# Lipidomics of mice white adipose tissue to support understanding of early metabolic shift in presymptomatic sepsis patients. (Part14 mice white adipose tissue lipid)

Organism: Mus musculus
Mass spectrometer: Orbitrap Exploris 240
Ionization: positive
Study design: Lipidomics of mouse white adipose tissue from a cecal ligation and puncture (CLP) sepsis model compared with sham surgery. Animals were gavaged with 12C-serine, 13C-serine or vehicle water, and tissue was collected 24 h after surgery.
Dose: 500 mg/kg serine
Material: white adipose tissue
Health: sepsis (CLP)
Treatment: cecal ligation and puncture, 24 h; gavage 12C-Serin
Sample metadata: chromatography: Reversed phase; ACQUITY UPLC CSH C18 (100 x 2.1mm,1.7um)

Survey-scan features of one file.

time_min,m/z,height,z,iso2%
13.99,1252.219,7.9e5,-,-
13.99,1356.256,6.8e5,-,-
13.99,665.461,5.8e5,-,-
13.99,774.661,5.0e5,-,-
13.99,1195.228,4.9e5,-,-
13.99,300.145,4.9e5,-,-
13.99,1099.318,3.8e5,-,-
13.99,624.236,3.7e5,-,-
14.00,564.644,3.4e6,1,-
14.00,1112.339,3.1e6,1,-
14.00,1324.322,2.1e6,-,-
14.00,1308.295,6.2e5,-,-
14.00,605.512,3.3e5,-,-
14.02,1447.257,8.6e5,-,-
14.02,1327.318,5.5e5,1,73
14.02,1310.297,5.2e5,-,-
14.02,814.681,4.1e5,-,-
14.02,669.543,3.9e5,-,-
14.02,610.184,3.2e5,-,-
14.03,1284.272,1.0e6,-,-
14.03,1160.365,3.7e5,-,-
14.03,596.223,3.2e5,-,-
14.03,1248.286,3.0e5,-,-
14.03,1345.241,2.8e5,-,-
14.04,1079.235,7.8e5,-,-
14.04,966.316,6.7e5,1,86
14.04,949.200,5.2e5,1,78
14.04,647.502,4.6e5,-,-
14.04,1177.036,4.2e5,1,-
14.04,610.541,4.2e5,-,-
14.04,526.431,3.9e5,-,-
14.04,924.272,3.7e5,-,-
14.04,1280.312,3.2e5,-,-
14.04,704.212,3.1e5,-,-
14.05,1204.239,4.0e6,1,96
14.05,1218.256,3.2e6,1,-
14.05,1102.318,1.9e6,1,103
14.05,631.527,1.4e6,1,-
14.05,626.572,1.4e6,1,-
14.05,1081.236,1.4e6,1,50
14.05,1096.218,1.2e6,1,61
14.05,1135.347,1.2e6,1,-
14.05,1080.238,1.2e6,-,-
14.05,1095.216,1.0e6,-,-
14.05,1202.225,6.9e5,1,-
14.05,1197.140,6.7e5,1,-
14.05,1040.256,5.7e5,-,-
14.05,1039.249,4.7e5,-,-
14.05,1141.735,3.8e5,-,-
14.05,1217.236,3.3e5,-,-
14.05,1140.733,3.1e5,-,-
14.06,1117.336,1.6e6,1,59
14.06,1159.183,6.5e5,1,-
14.06,686.440,6.0e5,-,-
14.06,701.409,4.6e5,-,-
14.06,361.366,3.5e5,-,-
14.07,593.598,1.7e6,1,-
14.07,666.687,1.5e6,1,-
14.07,1480.241,4.6e5,-,-
14.07,832.699,3.0e5,-,-
14.08,652.588,2.0e6,1,-
14.08,657.544,1.3e6,1,-
14.08,968.225,1.3e6,1,31
14.08,967.226,1.2e6,-,-
14.08,628.551,1.0e6,1,-
14.08,711.633,5.0e5,-,-
14.08,673.518,4.4e5,-,-
14.08,615.580,3.4e5,-,-
14.08,633.507,3.2e5,-,-
14.09,1026.282,3.2e5,-,-
14.09,684.613,2.8e5,-,-
14.10,696.614,6.6e5,1,-
14.11,710.628,9.5e5,-,-
14.11,675.495,8.4e5,1,-
14.11,739.553,5.2e5,-,-
14.11,1100.215,3.0e5,1,-
14.11,1300.348,3.0e5,-,-
14.13,1144.273,3.3e6,1,77
14.13,1331.226,2.8e6,-,-
14.13,1158.288,2.5e6,1,110
14.13,1190.311,1.9e6,1,-
14.13,659.522,1.7e6,1,-
14.13,1250.225,9.7e5,1,-
14.13,1138.173,8.1e5,1,-
14.13,1137.172,5.7e5,-,-
14.13,1357.251,4.8e5,-,-
14.13,1143.265,4.4e5,-,-
14.13,1102.219,3.6e5,-,-
14.13,1157.271,3.5e5,-,-
14.13,1012.251,3.5e5,-,-
14.13,1010.252,3.4e5,-,-
14.14,1206.300,3.6e6,1,-
14.14,1263.357,1.4e6,1,78
14.14,1262.357,1.1e6,-,-
14.14,982.252,7.5e5,1,74
14.14,1333.227,6.2e5,1,-
14.14,634.613,4.6e5,-,-
14.14,1117.365,3.9e5,-,-
14.15,723.531,9.8e5,-,-
14.15,1024.340,8.8e5,1,93
